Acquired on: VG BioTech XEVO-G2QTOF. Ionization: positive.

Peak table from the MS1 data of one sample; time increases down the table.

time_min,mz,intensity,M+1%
9.20,648.209,1.8e2,-
9.20,553.300,1.7e2,-
9.20,497.325,1.6e2,-
9.20,648.225,1.4e2,-
9.20,102.034,1.4e2,-
9.21,497.307,3.3e2,-
9.21,140.993,1.4e2,-
9.21,335.255,3.3e2,-
9.21,91.504,2.6e2,-
9.21,532.337,1.2e2,-
9.21,85.075,1.2e2,-
9.22,354.274,3.8e2,-
9.22,625.270,1.7e2,-
9.22,188.953,1.4e2,-
9.22,141.983,2.1e2,-
9.22,554.279,1.5e2,-
9.22,555.286,1.2e2,-
9.23,165.983,1.4e2,-
9.23,560.380,1.2e2,-
9.24,255.235,1.3e2,-
9.25,190.954,1.8e2,-
9.25,158.001,1.8e2,-
9.25,147.931,1.9e2,-
9.25,251.141,1.6e2,-
9.25,449.096,1.6e2,-
9.26,139.987,5.7e2,-
9.26,158.960,2.1e2,-
9.26,94.044,1.7e2,-
9.26,153.129,1.4e2,-
9.26,261.214,1.1e2,-
9.26,478.295,2.0e2,-
9.26,223.984,1.2e2,-
9.27,149.931,1.8e2,-
9.27,195.995,1.4e2,-
9.27,265.156,1.3e2,-
9.27,648.204,1.3e2,-
9.27,188.960,1.2e2,-
9.27,225.188,1.2e2,-
9.28,160.981,1.6e2,-
9.28,132.528,1.4e2,-
9.28,131.531,1.8e2,-
9.28,195.991,1.4e2,-
9.29,449.107,2.7e2,-
9.29,141.983,2.1e2,-
9.29,130.051,1.8e2,-
9.29,113.016,2.5e2,-
9.29,128.104,2.4e2,-
9.29,251.135,2.4e2,-
9.29,381.083,1.5e2,-
9.29,110.020,2.2e2,-
9.30,163.038,5.6e2,-
9.30,297.239,1.4e2,-
9.30,255.233,1.4e2,-
9.30,130.046,1.3e2,-
9.30,186.980,2.8e2,-
9.31,223.989,2.3e2,-
9.31,158.003,1.7e2,-
9.31,156.996,1.3e2,-
9.31,521.337,2.8e2,-
9.31,355.102,2.1e2,-
9.31,284.911,1.8e2,-
9.32,279.234,2.2e2,-
9.32,112.519,2.1e2,-
9.32,130.052,1.9e2,-
9.32,147.930,2.1e2,-
9.33,153.127,2.8e2,-
9.34,326.375,3.2e2,-
9.34,94.044,1.9e2,-
9.34,327.384,1.3e2,-
9.34,381.073,1.1e2,-
9.34,148.060,1.9e2,-
9.34,130.009,1.4e2,-
9.34,91.008,1.2e2,-
9.34,555.291,1.1e2,-
9.34,112.517,2.4e2,-
9.34,156.989,2.0e2,-
9.35,353.263,1.1e2,-
9.35,329.252,1.1e2,-
9.37,130.050,2.0e2,-
9.37,158.961,1.9e2,-
9.37,223.985,1.6e2,-
9.38,149.930,2.3e2,-
9.38,142.125,1.5e2,-
9.38,255.231,3.3e2,-
9.38,130.006,1.7e2,-
9.38,255.224,1.9e2,-
9.38,110.017,1.5e2,-
9.39,297.240,1.4e2,-
9.40,622.245,1.6e2,-
9.40,128.108,1.4e2,-
9.40,190.956,1.4e2,-
9.41,131.533,1.8e2,-
9.41,141.981,1.5e2,-
9.41,110.020,1.8e2,-
9.41,188.963,1.7e2,-
9.42,648.209,2.3e2,-
9.42,284.910,1.7e2,-
9.42,281.249,1.7e2,-
9.42,151.035,1.3e2,-
9.42,128.105,1.4e2,-
9.42,165.986,1.2e2,-
9.42,381.071,1.1e2,-
9.43,186.988,1.5e2,-
9.43,251.141,2.8e2,-
9.43,158.961,2.0e2,-
9.43,156.987,1.9e2,-
9.43,555.295,1.8e2,-
9.43,186.977,1.5e2,-
9.43,223.989,1.6e2,-
9.43,142.989,1.2e2,-
9.44,255.233,1.7e2,-
9.44,188.957,1.6e2,-
9.44,111.521,5.1e2,-
9.44,130.048,2.0e2,-
9.45,91.502,2.6e2,-
9.45,142.123,4.8e2,-
9.46,99.511,1.6e2,-
9.46,449.110,2.6e2,-
9.47,648.213,1.6e2,-
9.47,186.982,2.9e2,-
9.47,609.256,2.4e2,-
9.47,223.983,1.5e2,-
9.47,188.961,1.8e2,-
9.48,94.045,1.7e2,-
9.48,281.243,1.3e2,-
9.48,158.004,2.0e2,-
9.48,225.167,1.3e2,-
9.49,609.271,2.4e2,40
9.49,90.505,5.3e2,-
9.49,130.050,3.3e2,-
9.49,609.283,1.5e2,-
9.49,128.106,1.5e2,-
9.50,223.991,1.5e2,-
9.50,140.996,1.6e2,-
9.51,85.075,1.2e2,-
9.51,139.989,4.4e2,-
9.51,186.979,2.1e2,-
9.51,355.105,1.9e2,-
9.51,251.141,2.9e2,-
9.51,158.115,1.3e2,-
9.52,113.016,3.3e2,-
9.52,158.959,2.6e2,-
9.52,195.988,1.4e2,-
9.54,113.014,2.2e2,-
9.54,182.962,1.5e2,-
9.55,279.233,5.3e2,-
9.55,149.930,1.5e2,-
9.55,227.202,1.1e2,-
9.55,255.231,2.3e2,-
9.56,449.109,3.3e2,-
9.56,281.243,2.4e2,-
9.56,131.535,2.4e2,-
9.56,90.508,4.2e2,-
9.56,251.135,1.4e2,-
9.56,223.988,2.5e2,-
9.56,280.234,1.2e2,-
9.57,188.958,2.0e2,-
9.57,128.105,1.7e2,-
9.57,158.003,1.6e2,-
9.58,279.230,5.4e2,-
9.58,449.099,2.2e2,-
9.58,240.157,1.2e2,-
9.59,648.203,1.5e2,-
9.59,449.114,2.1e2,-
9.60,182.961,2.0e2,-
9.60,147.930,1.7e2,-
9.60,139.987,4.1e2,-
9.60,281.249,2.7e2,-
9.60,140.995,1.6e2,-
9.61,101.071,1.5e2,-
9.61,188.963,1.2e2,-
9.61,131.530,1.9e2,-
9.61,165.982,1.4e2,-
9.61,648.213,1.9e2,-
9.61,128.108,1.6e2,-
9.62,251.139,3.0e2,-
9.62,281.243,1.4e2,-
9.62,190.955,1.4e2,-
9.63,91.503,2.0e2,-
9.63,648.226,1.2e2,-
9.63,156.989,1.8e2,-
9.63,225.167,1.7e2,-
9.63,227.198,1.2e2,-
9.63,186.979,2.9e2,-
9.63,178.990,1.6e2,-
9.63,102.032,1.1e2,-
9.64,354.404,5.0e2,-
9.64,142.120,3.3e2,-
9.64,355.412,2.0e2,-
9.64,143.956,1.5e2,-
9.65,365.271,1.5e2,-
9.65,140.992,1.7e2,-
9.66,449.108,2.7e2,-
9.66,141.983,2.2e2,-
9.66,225.170,1.5e2,-
9.67,255.229,3.5e2,-
9.67,149.928,1.5e2,-
9.67,94.046,1.2e2,-
9.67,90.505,4.1e2,-
9.67,223.986,2.0e2,-
9.68,139.992,2.5e2,-
9.68,225.161,1.3e2,-
9.68,182.965,1.8e2,-
9.69,94.043,1.4e2,-
9.69,111.517,2.5e2,-
9.69,279.236,2.3e2,-
9.69,449.097,1.4e2,-
9.72,141.977,1.5e2,-
9.72,148.059,1.4e2,-
9.72,648.221,1.3e2,-
9.73,190.954,1.4e2,-
9.73,149.931,1.3e2,-
9.73,130.048,1.8e2,-
9.73,171.145,1.6e2,-
9.73,160.982,1.3e2,-
9.74,186.982,4.3e2,-
9.74,355.108,1.3e2,-
9.74,251.145,1.3e2,-
9.75,281.249,2.0e2,-
9.75,223.982,1.9e2,-
9.75,623.246,1.8e2,-
9.75,182.960,1.2e2,-
9.75,354.408,2.2e2,-
9.75,140.995,2.0e2,-
9.76,128.104,1.6e2,-
9.76,225.174,1.2e2,-
9.76,142.127,1.6e2,-
9.76,354.399,1.1e2,-
9.76,110.020,2.1e2,-
9.77,255.229,4.2e2,-
9.77,141.981,2.1e2,-
9.77,91.506,1.5e2,-
9.77,147.928,1.2e2,-
9.77,111.521,4.7e2,-
9.77,156.988,2.2e2,-
9.77,251.141,2.1e2,-
9.77,227.198,1.5e2,-
9.77,101.070,1.3e2,-
9.78,111.518,3.1e2,-
9.78,223.991,1.9e2,-
9.78,148.063,1.7e2,-
9.78,195.989,1.6e2,-
9.78,186.976,1.8e2,-
9.78,188.960,1.8e2,-
9.78,225.164,1.2e2,-
9.79,163.035,4.5e2,-
9.79,131.532,2.2e2,-
9.79,153.126,1.6e2,-
9.80,279.229,2.1e2,-
9.80,190.959,1.7e2,-
9.80,94.043,1.7e2,-
9.80,160.095,1.4e2,-
9.80,148.058,1.2e2,-
9.80,188.955,1.7e2,-
9.80,182.960,1.4e2,-
9.81,454.288,2.1e2,-
9.81,354.409,1.5e2,-
9.81,147.930,1.8e2,-
9.81,156.995,1.4e2,-
9.82,281.250,1.7e2,-
9.82,113.016,2.8e2,-
9.82,186.982,2.3e2,-
9.82,223.985,1.6e2,-
9.82,283.261,2.0e2,-
9.83,297.247,1.4e2,-
9.83,381.073,1.4e2,-
9.83,132.532,1.2e2,-
9.84,255.229,3.1e2,-
9.84,497.342,2.9e2,-
9.84,648.211,2.1e2,-
9.84,114.016,1.5e2,-
9.85,497.350,3.8e2,-
9.85,130.049,2.4e2,-
9.85,223.989,1.6e2,-
9.85,188.961,1.2e2,-
9.85,251.139,2.8e2,-
9.85,283.259,1.8e2,-
9.85,94.045,1.4e2,-
9.86,156.989,1.9e2,-
9.86,648.199,1.2e2,-
9.86,277.181,1.3e2,-
9.87,496.351,2.2e2,-
9.87,223.985,2.1e2,-
9.87,106.085,1.2e2,-
9.89,110.019,2.2e2,-
9.89,240.156,1.3e2,-
9.90,226.181,1.1e2,-
9.90,112.518,2.8e2,-
9.90,279.233,2.6e2,-
9.90,141.981,2.3e2,-
9.90,163.044,1.7e2,-
9.90,182.960,1.5e2,-
9.91,277.220,2.8e2,-
9.91,188.956,1.8e2,-
9.91,190.955,1.7e2,-
9.91,449.104,3.6e2,-
9.91,128.107,1.6e2,-
9.91,283.265,1.3e2,-
9.91,158.115,1.5e2,-
9.91,148.056,1.3e2,-
9.92,140.994,2.3e2,-
9.92,522.359,1.5e2,-
9.92,101.070,1.4e2,-
9.92,224.161,4.9e2,-
9.92,449.116,2.2e2,-
9.92,648.217,2.0e2,-
9.92,112.522,1.6e2,-
9.93,224.169,5.5e2,-
9.93,186.982,3.9e2,-
9.93,151.035,1.4e2,-
9.93,160.096,1.3e2,-
9.93,158.984,1.5e2,-
9.93,153.130,1.4e2,-
9.94,223.988,2.4e2,-
9.94,240.157,2.0e2,-
9.94,91.502,2.5e2,-
9.94,147.930,2.0e2,-
9.94,225.196,1.9e2,-
9.95,279.230,2.2e2,-
9.95,381.074,1.4e2,-
9.95,297.239,1.8e2,-
9.96,148.060,1.8e2,-
9.96,131.534,1.4e2,-
9.96,111.521,5.0e2,-
9.96,186.980,3.3e2,-
9.96,281.243,2.8e2,-
9.96,171.148,1.8e2,-
9.96,149.932,1.8e2,-
9.96,110.019,1.7e2,-
9.97,91.505,2.1e2,-
9.97,240.160,1.1e2,-
9.97,188.957,1.3e2,-
9.98,279.234,1.9e2,-
9.98,225.168,1.5e2,-
9.99,648.212,2.4e2,-
9.99,156.991,1.3e2,-
9.99,255.229,1.9e2,-
9.99,142.128,1.6e2,-
9.99,190.959,1.3e2,-
9.99,143.955,1.2e2,-
10.00,91.502,2.8e2,-
10.00,101.070,1.3e2,-
10.00,130.049,2.6e2,-
10.00,140.995,2.5e2,-
10.00,355.103,2.1e2,-
10.00,283.252,1.2e2,-
10.01,251.141,2.5e2,-
10.01,163.045,1.8e2,-
10.01,149.929,1.7e2,-
10.01,205.193,1.6e2,-
10.02,128.107,2.0e2,-
10.02,188.954,1.9e2,-
10.02,279.229,1.8e2,-
10.02,104.107,1.2e2,-
10.03,139.986,5.2e2,-
10.03,381.081,2.2e2,-
10.03,190.954,1.7e2,-
10.03,449.119,1.6e2,-
10.03,171.148,1.5e2,-
10.03,178.988,1.1e2,-
10.04,188.958,2.3e2,-
10.04,85.077,1.3e2,-
10.04,657.217,1.2e2,-
10.04,132.532,1.8e2,-
10.04,225.168,1.6e2,-
10.04,255.225,1.2e2,-
10.07,90.506,6.0e2,-
10.07,141.985,2.5e2,-
10.07,158.118,1.6e2,-
10.07,160.982,1.4e2,-
10.07,147.929,1.1e2,-
10.07,186.979,2.9e2,-
10.07,255.238,1.4e2,-
10.07,142.989,1.2e2,-
10.08,188.960,2.2e2,-
10.08,95.043,1.2e2,-
10.08,151.036,1.2e2,-
10.08,148.059,1.4e2,-
10.09,131.533,2.2e2,-
10.09,240.162,2.1e2,-
10.09,128.107,1.5e2,-
10.10,251.138,2.2e2,-
10.10,171.150,1.7e2,-
10.10,160.096,1.1e2,-
10.10,106.086,1.1e2,-
10.10,151.032,1.5e2,-
10.10,101.071,1.4e2,-
10.11,283.264,2.2e2,-
10.11,284.911,2.2e2,-
10.11,94.045,2.0e2,-
10.11,90.511,1.2e2,-
10.11,317.109,1.5e2,-
10.11,102.128,1.1e2,-
10.11,223.986,3.6e2,-
10.11,113.018,2.7e2,-
10.12,186.982,3.1e2,-
10.12,156.990,2.3e2,-
10.12,205.090,1.4e2,-
10.12,91.503,2.4e2,-
10.12,255.236,1.5e2,-
